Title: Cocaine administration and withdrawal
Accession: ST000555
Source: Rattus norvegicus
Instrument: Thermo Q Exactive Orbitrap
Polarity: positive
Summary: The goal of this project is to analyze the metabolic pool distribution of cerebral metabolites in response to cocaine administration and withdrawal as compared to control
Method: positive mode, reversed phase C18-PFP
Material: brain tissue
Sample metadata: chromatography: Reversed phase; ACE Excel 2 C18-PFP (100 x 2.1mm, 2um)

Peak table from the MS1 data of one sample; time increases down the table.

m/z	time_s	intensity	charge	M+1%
483.1	268	4.6e4	1	28
649.5	268	4.5e4	1	62
658.5	268	3.3e4	-	-
669.9	269	9.8e4	1	47
951.8	269	6.7e4	1	89
502.8	269	6.1e4	-	-
290.2	269	4.8e4	-	-
839.9	269	3.2e4	-	-
974.7	269	3.0e4	1	94
946.2	269	8.2e4	1	60
951.4	269	6.6e4	1	91
995.3	269	5.8e4	-	-
959.4	269	5.5e4	-	-
144.3	269	3.4e4	-	-
518.1	269	1.1e5	-	-
944.1	269	1.0e5	1	38
684.8	269	9.9e4	-	-
519.2	269	6.4e4	1	39
891.2	269	3.8e4	-	-
962.7	269	3.2e4	-	-
887.2	270	9.9e4	1	46
876.7	270	8.5e4	-	-
878.5	270	6.8e4	1	50
885.9	270	6.2e4	-	-
873.9	270	6.1e4	1	39
811.0	270	5.7e4	-	-
883.2	270	5.4e4	-	-
513.5	270	5.2e4	-	-
884.9	270	4.6e4	-	-
891.8	270	4.6e4	-	-
966.7	270	4.4e4	1	77
986.5	270	4.2e4	-	-
932.6	270	4.2e4	1	94
889.7	270	4.1e4	-	-
877.4	270	3.9e4	-	-
236.1	270	3.5e4	-	-
894.8	270	3.5e4	-	-
820.4	270	3.1e4	-	-
529.1	270	1.4e5	1	37
699.4	270	1.0e5	-	-
873.0	270	6.6e4	-	-
818.4	270	5.6e4	-	-
812.0	270	5.0e4	-	-
805.8	270	5.0e4	-	-
864.3	270	4.6e4	-	-
859.0	270	3.6e4	1	78
907.5	270	3.6e4	-	-
798.2	271	1.0e5	-	-
247.1	271	9.6e4	-	-
464.9	271	8.6e4	-	-
449.2	271	5.6e4	-	-
466.5	271	4.5e4	-	-
536.1	271	4.3e4	-	-
940.2	271	4.3e4	1	92
815.7	271	4.0e4	1	70
701.3	271	3.8e4	-	-
451.1	271	3.4e4	1	38
540.0	271	1.1e5	-	-
714.0	271	5.7e4	-	-
535.5	271	5.1e4	-	-
531.4	271	4.7e4	1	53
268.1	271	3.6e4	-	-
284.1	271	3.4e4	-	-
839.4	271	3.2e4	-	-
210.2	272	1.4e5	-	-
231.2	272	5.3e4	-	-
546.7	272	5.1e4	-	-
433.7	272	4.8e4	-	-
134.2	272	4.0e4	-	-
340.1	272	4.0e4	-	-
450.2	272	3.8e4	-	-
384.1	272	3.2e4	-	-
728.6	272	7.6e4	1	24
542.6	272	5.1e4	1	49
538.1	272	4.8e4	-	-
317.1	272	4.0e4	-	-
729.3	272	3.3e4	1	60
322.3	273	1.1e5	1	24
743.2	273	6.0e4	-	-
533.9	273	5.7e4	-	-
886.8	273	3.8e4	-	-
553.5	273	3.6e4	-	-
549.2	273	6.0e4	-	-
557.7	273	5.7e4	-	-
544.9	273	4.9e4	-	-
558.4	273	3.6e4	-	-
559.2	273	3.2e4	-	-
555.9	273	4.6e4	-	-
572.5	273	3.6e4	-	-
331.0	274	1.2e5	-	-
583.9	274	9.4e4	-	-
568.8	274	6.7e4	1	58
314.2	274	6.1e4	-	-
564.5	274	5.3e4	-	-
560.1	274	5.3e4	-	-
332.0	274	5.1e4	-	-
758.0	274	4.8e4	-	-
315.1	274	4.0e4	-	-
570.3	274	3.9e4	-	-
585.2	274	6.5e4	-	-
579.9	274	6.4e4	-	-
571.3	274	5.4e4	-	-
566.9	274	5.1e4	1	31
772.7	274	4.4e4	1	32
580.8	274	4.0e4	-	-
576.2	274	4.0e4	-	-
895.3	275	1.3e5	1	41
596.4	275	9.4e4	-	-
900.8	275	7.5e4	-	-
907.5	275	6.3e4	1	64
909.9	275	4.6e4	-	-
479.5	275	3.9e4	-	-
925.8	275	3.7e4	-	-
261.2	275	3.6e4	-	-
904.0	275	3.4e4	1	67
595.1	275	1.4e5	-	-
889.5	275	1.2e5	1	59
192.2	275	1.2e5	-	-
255.2	275	5.6e4	-	-
827.7	275	5.2e4	-	-
834.9	275	5.1e4	-	-
787.3	275	4.9e4	-	-
586.5	275	4.6e4	-	-
581.9	275	4.1e4	-	-
904.3	275	3.8e4	-	-
590.8	275	3.6e4	-	-
910.6	275	3.6e4	1	80
898.0	275	3.6e4	-	-
902.8	275	3.5e4	-	-
917.6	275	3.4e4	-	-
822.6	275	3.3e4	-	-
587.7	275	3.3e4	-	-
336.1	275	3.0e4	-	-
821.9	275	7.6e4	-	-
833.0	275	6.8e4	-	-
601.9	275	5.9e4	1	31
488.5	275	5.1e4	-	-
894.8	275	4.6e4	-	-
829.1	275	3.7e4	-	-
827.1	275	3.6e4	-	-
606.2	276	1.2e5	1	35
489.0	276	4.5e4	-	-
801.9	276	3.4e4	-	-
593.1	276	3.3e4	-	-
613.0	276	6.2e4	1	31
497.3	276	5.4e4	-	-
608.4	276	4.8e4	1	35
174.2	276	4.8e4	-	-
604.2	276	3.4e4	-	-
498.2	277	6.2e4	-	-
211.2	277	4.3e4	-	-
499.4	277	4.0e4	-	-
615.0	277	3.8e4	-	-
628.1	277	1.2e5	1	52
515.9	277	7.2e4	1	40
634.9	277	6.7e4	-	-
639.4	277	5.5e4	-	-
640.4	277	4.4e4	-	-
507.1	277	4.4e4	-	-
502.6	277	3.6e4	-	-
508.3	277	3.4e4	1	46
625.9	277	3.3e4	-	-
610.9	277	3.1e4	-	-
639.0	278	1.1e5	-	-
514.8	278	1.1e5	-	-
630.4	278	5.2e4	-	-
269.0	278	5.2e4	-	-
339.3	278	4.8e4	-	-
389.2	278	3.9e4	-	-
511.4	278	3.8e4	-	-
344.2	278	3.3e4	-	-
208.0	278	1.3e5	-	-
650.2	278	9.4e4	-	-
515.1	278	7.2e4	-	-
520.7	278	5.6e4	-	-
317.3	278	5.4e4	-	-
641.5	278	5.4e4	1	31
191.1	278	5.3e4	-	-
516.2	278	4.6e4	-	-
241.1	278	4.6e4	-	-
316.2	278	4.3e4	-	-
245.1	278	3.1e4	-	-
177.1	278	1.2e5	-	-
523.8	278	8.2e4	-	-
524.8	278	8.2e4	-	-
222.3	278	6.1e4	-	-
521.9	278	3.9e4	-	-
652.5	278	3.4e4	-	-
532.6	279	1.2e5	1	41
661.2	279	8.6e4	1	29
534.4	279	4.8e4	-	-
656.7	279	3.3e4	1	54
663.6	279	3.1e4	-	-
541.3	279	1.2e5	-	-
542.3	279	1.2e5	1	45
672.1	279	1.1e5	1	39
394.4	279	4.1e4	-	-
659.2	279	3.6e4	-	-
551.3	280	1.0e5	-	-
683.2	280	6.8e4	1	54
